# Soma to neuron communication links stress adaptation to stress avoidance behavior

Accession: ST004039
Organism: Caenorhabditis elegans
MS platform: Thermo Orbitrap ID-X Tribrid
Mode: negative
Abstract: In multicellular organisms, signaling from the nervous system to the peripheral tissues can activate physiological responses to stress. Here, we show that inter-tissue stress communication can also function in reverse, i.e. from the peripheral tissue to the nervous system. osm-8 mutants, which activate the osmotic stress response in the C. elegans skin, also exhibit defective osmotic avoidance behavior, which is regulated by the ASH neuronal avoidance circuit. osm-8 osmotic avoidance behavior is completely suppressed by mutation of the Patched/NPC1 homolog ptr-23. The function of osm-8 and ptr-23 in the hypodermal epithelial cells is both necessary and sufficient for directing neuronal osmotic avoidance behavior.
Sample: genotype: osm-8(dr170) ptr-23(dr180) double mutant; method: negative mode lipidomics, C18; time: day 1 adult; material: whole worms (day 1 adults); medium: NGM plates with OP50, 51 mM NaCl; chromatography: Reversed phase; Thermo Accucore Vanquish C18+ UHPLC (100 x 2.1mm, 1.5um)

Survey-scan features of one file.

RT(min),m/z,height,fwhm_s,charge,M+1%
2.42,740.4137,6.4e4,23,-,-
2.44,596.3340,2.1e5,14,1,41
2.44,330.2649,6.7e4,11,-,-
2.44,383.3164,5.5e4,30,-,-
2.44,490.2727,5.1e4,12,-,-
2.47,558.2812,1.4e5,6,-,-
2.47,732.4085,9.1e4,17,-,-
2.47,365.1816,6.8e4,20,-,-
2.47,405.1855,6.7e4,12,-,-
2.47,341.1236,5.0e4,90,-,-
2.49,295.2278,3.4e5,32,-,-
2.49,565.0676,1.6e5,9,-,-
2.49,522.2835,6.7e4,6,-,-
2.49,435.2596,4.7e4,8,-,-
2.49,473.2178,4.6e4,29,-,-
2.49,571.3131,4.6e4,9,-,-
2.52,532.3042,2.6e5,6,-,-
2.52,377.1640,1.4e5,14,-,-
2.52,660.3495,1.1e5,9,-,-
2.54,438.2624,3.5e5,8,1,22
2.54,605.2807,4.5e4,29,-,-
2.57,367.0887,2.3e5,20,-,-
2.57,620.3568,9.3e4,8,-,-
2.57,690.3980,8.9e4,12,-,-
2.57,638.3671,6.8e4,18,-,-
2.60,506.2884,1.4e5,9,-,-
2.60,268.2362,1.3e5,88,-,-
2.60,339.1996,1.0e5,14,-,-
2.60,281.2122,7.2e4,41,-,-
2.60,404.2004,6.0e4,15,-,-
2.60,612.3287,5.5e4,11,-,-
2.62,430.3535,1.4e5,14,-,-
2.62,501.0743,1.4e5,15,-,-
2.62,528.2733,5.8e4,15,-,-
2.62,499.3273,4.8e4,55,-,-
2.65,296.2311,6.7e4,55,-,-
2.65,716.4135,4.7e4,9,-,-
2.67,300.2543,6.0e4,11,-,-
2.67,539.2709,4.8e4,17,-,-
2.70,273.1859,2.4e5,17,1,24
2.70,676.3824,1.1e5,27,1,47
2.70,507.2810,4.9e4,78,-,-
2.72,282.2439,2.6e5,11,1,23
2.72,504.2729,2.5e5,8,-,-
2.72,318.2205,1.7e5,11,-,-
2.72,300.2624,1.4e5,26,-,-
2.72,473.2749,8.7e4,23,-,-
2.72,418.2161,5.5e4,103,-,-
2.75,328.2493,2.4e5,11,-,-
2.75,323.2591,8.6e4,32,-,-
2.75,320.2175,5.7e4,9,-,-
2.75,758.4242,5.4e4,52,-,-
2.75,577.2864,4.8e4,24,-,-
2.77,720.4087,1.3e5,17,1,29
2.77,288.9941,5.8e4,21,-,-
2.77,376.1692,4.9e4,59,-,-
2.77,267.1601,4.6e4,53,-,-
2.80,546.2813,1.1e5,8,-,-
2.80,702.3986,8.2e4,30,-,-
2.80,403.1607,7.3e4,53,-,-
2.80,273.1707,5.9e4,50,-,-
2.80,383.2226,5.9e4,6,-,-
2.80,439.3059,5.3e4,32,-,-
2.80,453.1618,5.0e4,9,-,-
2.80,559.3486,4.8e4,36,-,-
2.80,591.3386,4.8e4,49,-,-
2.80,519.3173,4.7e4,88,-,-
2.82,312.2544,3.5e5,11,-,-
2.82,372.2754,2.2e5,11,-,-
2.82,439.1100,9.0e4,14,-,-
2.82,361.1327,9.0e4,11,-,-
2.82,346.1586,6.4e4,38,-,-
2.82,392.2006,6.2e4,6,-,-
2.82,369.1552,6.2e4,132,-,-
2.82,752.4143,5.5e4,15,-,-
2.82,324.2544,5.2e4,11,-,-
2.82,435.2599,5.1e4,47,-,-
2.82,416.0216,5.0e4,38,-,-
2.82,382.3406,4.8e4,17,-,-
2.85,648.3494,1.4e5,11,-,-
2.85,799.0090,1.0e5,8,-,-
2.85,533.2968,9.7e4,12,-,-
2.85,447.1869,6.3e4,126,-,-
2.85,552.3306,6.1e4,6,-,-
2.85,563.3073,5.5e4,43,-,-
2.85,443.3011,5.5e4,68,-,-
2.85,527.3591,5.5e4,12,-,-
2.85,686.3654,5.4e4,11,-,-
2.85,573.3286,4.8e4,50,-,-
2.85,459.2962,4.7e4,40,-,-
2.85,557.3697,4.6e4,12,-,-
2.85,569.3205,4.6e4,8,-,-
2.85,386.2911,4.6e4,8,-,-
2.87,301.1538,1.0e5,9,-,-
2.87,516.1578,1.0e5,12,-,-
2.87,492.3092,7.3e4,14,-,-
2.87,340.2935,7.0e4,36,-,-
2.87,485.2754,6.3e4,23,-,-
2.87,300.1533,5.9e4,47,-,-
2.87,515.1262,5.7e4,18,-,-
2.87,485.3118,5.0e4,27,-,-
2.87,555.2794,4.9e4,20,-,-
2.87,448.2267,4.9e4,33,-,-
2.87,427.2699,4.8e4,99,-,-
2.87,331.2127,4.4e4,17,-,-
2.90,487.2553,2.5e5,15,1,23
2.90,397.1358,2.0e5,8,-,-
2.90,599.2202,1.4e5,12,-,-
2.90,598.2922,1.2e5,17,-,-
2.90,301.1750,9.7e4,9,-,-
2.90,501.3435,9.1e4,8,-,-
2.90,567.1551,8.7e4,12,-,-
2.90,561.2918,7.5e4,29,-,-
2.90,415.1605,5.8e4,111,-,-
2.90,499.2547,5.4e4,47,-,-
2.90,575.3438,4.9e4,93,-,-
2.90,389.1450,4.9e4,47,-,-
2.90,393.1764,4.8e4,27,-,-
2.90,415.3062,4.7e4,71,-,-
2.90,547.2392,4.6e4,33,-,-
2.92,264.1604,4.0e5,24,1,21
2.92,529.2653,8.9e4,21,-,-
2.92,545.2967,8.8e4,43,-,-
2.92,575.3072,6.8e4,78,-,-
2.92,487.2183,6.7e4,58,-,-
2.92,455.2285,5.8e4,30,-,-
2.92,434.2112,5.8e4,32,-,-
2.92,766.4300,5.5e4,27,-,-
2.95,423.2026,2.5e5,12,1,25
2.95,337.1428,2.4e5,11,-,-
2.95,603.3392,2.1e5,11,1,54
2.95,339.1394,1.3e5,9,-,-
2.95,752.4345,1.2e5,9,1,37
2.95,443.2472,9.6e4,11,-,-
2.95,455.2649,7.4e4,33,-,-
2.95,341.1237,7.1e4,30,-,-
2.95,520.3849,6.8e4,6,-,-
2.95,599.4168,6.6e4,11,-,-
2.95,591.3021,6.6e4,85,-,-
2.95,559.2760,6.5e4,58,-,-
2.95,421.2440,6.1e4,82,-,-
2.95,561.3283,5.3e4,59,-,-
2.95,261.1706,5.2e4,35,-,-
2.95,253.1808,4.7e4,26,-,-
2.98,458.8537,2.6e5,12,-,-
2.98,634.3722,2.4e5,8,1,44
2.98,456.8564,2.3e5,12,-,-
2.98,460.8513,1.2e5,11,-,-
2.98,454.8584,1.1e5,8,-,-
2.98,515.4063,7.0e4,6,-,-
2.98,577.2866,6.7e4,11,-,-
2.98,768.4301,6.5e4,11,-,-
2.98,288.2925,5.7e4,26,-,-
2.98,462.2425,5.4e4,29,-,-
2.98,353.1603,4.5e4,30,-,-
3.00,597.2889,2.5e5,17,-,-
3.00,389.3270,2.1e5,12,-,-
3.00,615.3005,7.4e4,18,-,-
3.00,305.1242,4.4e4,17,-,-
3.03,664.3830,1.8e5,17,1,42
3.03,708.4087,6.9e4,33,-,-
3.03,730.4290,5.7e4,9,-,-
3.05,339.2901,2.6e5,85,-,-
3.05,442.2063,2.4e5,14,-,-
3.05,271.0823,6.0e4,30,-,-
3.05,364.2046,5.3e4,8,-,-
3.08,365.2120,3.6e5,9,1,34
3.08,492.2726,1.3e5,6,-,-
3.08,357.2644,5.1e4,17,-,-
3.10,665.0612,9.6e4,8,-,-
3.10,742.4294,7.5e4,30,-,-
3.10,547.3131,7.4e4,49,-,-
3.10,257.2122,5.4e4,21,-,-
3.10,455.3013,4.9e4,20,-,-
3.13,728.4138,7.5e4,8,-,-
3.13,1223.7532,6.5e4,17,-,-
3.13,295.1187,5.3e4,43,-,-
3.15,734.4246,2.7e5,12,1,35
3.15,377.1640,2.0e5,12,-,-
3.15,359.1535,7.9e4,11,-,-
3.15,599.2201,5.2e4,9,-,-
3.18,365.1640,1.9e5,9,-,-
3.18,367.0887,1.9e5,11,-,-
3.18,436.1525,1.7e5,12,-,-
3.18,417.1763,1.1e5,119,-,-
3.20,425.1854,1.5e5,9,-,-
3.20,296.2594,9.6e4,11,-,-
3.20,455.2285,5.4e4,23,-,-
3.20,459.1871,5.3e4,24,-,-
3.20,297.0977,4.6e4,21,-,-
3.23,560.2969,3.6e5,8,-,-
3.23,1006.6844,2.3e5,8,-,-
3.23,573.3305,1.4e5,12,-,-
3.23,342.2648,1.2e5,14,-,-
3.23,377.2652,1.0e5,8,-,-
3.23,360.2753,1.0e5,8,-,-
3.23,350.2464,9.4e4,9,-,-
3.23,460.3277,7.8e4,9,-,-
3.23,436.3067,7.0e4,6,-,-
3.23,563.2710,7.0e4,44,-,-
3.23,393.2128,5.6e4,30,-,-
3.23,357.2044,5.6e4,11,-,-
3.23,388.2055,4.6e4,131,-,-
3.23,479.2496,4.4e4,26,-,-
3.25,666.3989,1.2e5,9,-,-
3.25,549.2914,6.9e4,26,-,-
3.25,258.1063,6.5e4,35,-,-
3.25,390.2858,6.1e4,9,-,-
3.25,309.1707,6.0e4,18,-,-
3.25,559.3488,4.6e4,24,-,-
3.25,549.2552,4.5e4,24,-,-
3.28,1115.7974,1.8e5,8,1,70
3.28,381.1408,1.4e5,12,-,-
3.28,1108.7531,1.2e5,8,-,-
3.28,662.3651,1.2e5,9,-,-
3.28,355.1396,7.1e4,27,-,-
3.28,535.3125,6.5e4,23,-,-
3.28,473.2026,5.3e4,26,-,-
3.28,501.2341,5.1e4,20,-,-
3.28,587.3070,4.9e4,15,-,-
3.30,669.4086,2.4e5,11,1,47
3.30,573.3900,1.9e5,9,-,-
3.30,513.3687,1.7e5,8,1,26
3.30,506.3249,1.2e5,12,-,-
3.30,411.2750,1.2e5,17,-,-
3.30,487.2908,6.7e4,29,-,-
3.30,590.3806,6.6e4,9,-,-
3.30,559.3126,6.4e4,96,-,-
3.30,280.2362,6.2e4,131,-,-
3.30,411.2022,4.8e4,24,-,-
3.33,310.2387,3.7e5,9,1,15
3.33,402.2859,2.0e5,12,-,-
3.33,298.2388,7.3e4,8,-,-
3.33,816.4660,5.2e4,43,-,-
3.36,682.3934,1.4e5,8,-,-
3.36,381.2045,1.2e5,8,-,-
3.36,339.2538,9.9e4,50,-,-
3.36,766.4506,8.8e4,9,-,-
3.36,345.1189,5.9e4,8,-,-
3.38,367.0887,1.6e5,11,-,-
3.41,344.2803,2.3e5,11,-,-
3.41,263.2016,1.8e5,9,-,-
3.41,696.4086,7.8e4,14,-,-
3.41,592.3618,6.3e4,12,-,-
3.41,772.4397,6.2e4,11,-,-
3.43,760.4398,9.2e4,15,-,-
3.43,958.5290,7.2e4,56,-,-
3.43,585.3300,7.2e4,6,-,-
3.43,545.2602,7.1e4,59,-,-
3.43,359.2436,5.8e4,23,-,-
3.43,762.4561,5.3e4,8,-,-
3.43,375.2386,5.2e4,21,-,-
3.46,716.4140,7.3e4,17,-,-
3.46,485.3120,5.1e4,11,-,-
3.46,390.1849,5.0e4,9,-,-
3.48,340.2935,1.6e5,40,-,-
3.48,285.2435,1.4e5,21,-,-
3.48,461.3119,1.0e5,12,-,-
3.48,693.0922,8.9e4,11,-,-
3.48,575.0931,8.7e4,8,-,-
3.48,367.2487,7.1e4,99,-,-
3.48,665.3865,5.9e4,12,-,-
3.48,331.2125,4.8e4,11,-,-
3.48,434.2110,4.8e4,12,-,-
3.51,561.3337,2.1e5,9,1,52
3.51,774.4553,1.6e5,8,-,-
3.51,621.3589,1.5e5,6,-,-
3.51,361.1325,1.3e5,12,-,-
3.51,724.4402,1.1e5,14,-,-
3.51,624.3321,9.0e4,6,-,-
3.51,383.1708,7.2e4,52,-,-
3.51,705.4183,6.8e4,14,-,-
3.51,515.2860,6.1e4,62,-,-
3.53,513.1287,2.5e5,12,1,27
3.53,606.3775,2.2e5,8,1,40
3.53,507.3324,1.8e5,6,-,-
3.53,319.2277,1.3e5,6,-,-
3.53,439.3427,1.1e5,33,-,-
3.53,527.3950,7.1e4,21,-,-
3.53,632.3566,6.4e4,6,-,-
3.53,431.2647,6.1e4,23,-,-
3.56,730.4297,2.6e5,14,1,29
3.56,441.1075,1.7e5,6,-,-
3.56,441.3218,1.5e5,26,-,-
3.56,576.3303,1.3e5,6,-,-
3.56,455.3376,1.2e5,50,-,-
3.56,948.5215,1.1e5,27,-,-
3.56,447.3113,9.5e4,6,-,-
3.56,501.3067,9.1e4,40,-,-
3.56,409.2957,8.5e4,55,-,-
3.56,455.3010,7.5e4,21,-,-
3.56,718.4291,7.3e4,11,-,-
3.56,253.1808,6.3e4,14,-,-
3.56,426.3304,5.8e4,21,-,-
3.56,443.3376,5.8e4,8,-,-
3.58,693.4034,3.3e5,6,-,-
3.58,487.3274,2.8e5,8,-,-
3.58,313.2384,2.7e5,21,-,-
3.58,467.3739,2.6e5,36,1,41
3.58,413.3269,2.4e5,38,-,-
3.58,511.4002,1.8e5,35,-,-
3.58,283.2278,1.7e5,49,-,-
3.58,453.3583,1.7e5,30,-,-
3.58,369.2644,1.3e5,35,-,-
3.58,944.5491,1.3e5,36,-,-
3.58,858.4763,1.2e5,50,-,-
3.58,483.3325,1.1e5,21,-,-
3.58,720.4092,1.1e5,8,-,-
3.58,329.1968,1.0e5,43,-,-
3.58,425.2906,9.7e4,30,-,-
3.58,439.3059,9.5e4,17,-,-
3.58,583.4216,9.2e4,27,-,-
3.58,323.2591,9.2e4,14,-,-
3.58,862.4711,8.2e4,24,-,-
3.58,443.3011,8.2e4,49,-,-
3.58,315.2540,8.0e4,43,-,-
3.58,469.3169,7.1e4,15,-,-
3.58,495.3688,7.1e4,26,-,-
3.58,427.2699,6.2e4,33,-,-
3.58,557.3692,5.2e4,14,-,-
3.58,499.2910,4.9e4,30,-,-
3.58,469.2806,4.7e4,11,-,-
3.61,625.4230,3.6e5,6,1,54
3.61,437.2906,3.3e5,18,1,28
3.61,706.4298,2.6e5,11,-,-
3.61,704.4138,2.2e5,14,-,-
3.61,648.3879,2.2e5,6,-,-
3.61,325.2748,1.9e5,44,-,-
3.61,367.2851,1.9e5,27,-,-
3.61,722.4246,1.9e5,8,-,-
3.61,660.3880,1.8e5,11,-,-
3.61,385.2956,1.7e5,21,-,-
3.61,550.3149,1.6e5,6,-,-
3.61,399.3113,1.5e5,21,-,-
3.61,483.4054,1.5e5,32,-,-
3.61,386.1945,1.4e5,6,-,-
3.61,423.3476,1.3e5,32,-,-
3.61,399.2749,1.3e5,24,-,-
3.61,523.4001,1.2e5,27,-,-
3.61,551.4316,1.2e5,38,-,-
3.61,387.2749,1.2e5,27,-,-
3.61,525.3795,1.2e5,24,-,-
3.61,451.3425,1.2e5,23,-,-
3.61,343.2487,1.2e5,34,-,-
3.61,357.2643,1.0e5,30,-,-
3.61,355.2488,9.4e4,29,-,-
3.61,397.2956,9.3e4,41,-,-
3.61,569.1373,9.2e4,12,-,-
3.61,485.3480,9.0e4,32,-,-
3.61,511.3638,7.7e4,21,-,-
3.61,346.2597,7.3e4,38,-,-
3.61,513.3428,6.8e4,29,-,-
3.61,541.3744,6.5e4,32,-,-
3.61,457.3168,6.3e4,68,-,-
3.61,390.3124,6.1e4,33,-,-
3.61,543.3537,5.1e4,17,-,-
3.63,301.2020,3.5e5,12,-,-
3.63,327.2540,3.0e5,33,1,36
3.63,530.1977,2.9e5,8,-,-
3.63,355.2851,2.3e5,44,-,-
3.63,301.2351,2.2e5,6,-,-
3.63,409.3320,2.0e5,33,-,-
3.63,383.2800,1.9e5,49,-,-
3.63,469.3896,1.7e5,35,-,-
3.63,371.2800,1.6e5,32,-,-
3.63,950.5374,1.5e5,40,-,-
3.63,495.4052,1.5e5,43,-,-
3.63,465.2232,1.4e5,6,-,-
3.63,325.2383,1.4e5,40,-,-
3.63,299.2227,1.4e5,38,-,-
3.63,467.3376,1.4e5,20,-,-
3.63,469.3532,1.4e5,35,-,-
3.63,652.3828,1.4e5,20,-,-
3.63,602.3459,1.3e5,9,-,-
3.63,329.2333,1.1e5,208,-,-
3.63,952.5535,1.1e5,38,1,84
3.63,385.2593,1.1e5,68,-,-
3.63,401.2542,1.1e5,21,-,-
3.63,415.2696,1.0e5,20,-,-
3.63,961.5474,1.0e5,35,1,85
3.63,932.5274,9.4e4,17,-,-
3.63,493.3895,9.4e4,52,-,-
3.63,828.4659,8.6e4,46,-,-
3.63,471.3327,7.9e4,26,-,-
3.63,257.2121,7.5e4,29,-,-
3.63,273.1707,7.0e4,67,-,-
3.63,316.1482,6.2e4,41,-,-
3.63,441.2854,6.0e4,18,-,-
3.66,369.3007,3.9e5,38,1,41
3.66,748.4394,2.1e5,11,-,-
3.66,926.5389,2.0e5,33,1,58
3.66,525.4158,1.9e5,32,-,-
3.66,427.3425,1.7e5,17,-,-
3.66,497.3844,1.6e5,38,-,-
3.66,395.3164,1.6e5,30,-,-
3.66,341.2330,1.5e5,62,-,-
3.66,381.3008,1.2e5,24,-,-
3.66,441.3582,1.2e5,32,-,-
3.66,367.3215,1.2e5,62,-,-
3.66,581.4422,1.2e5,26,-,-
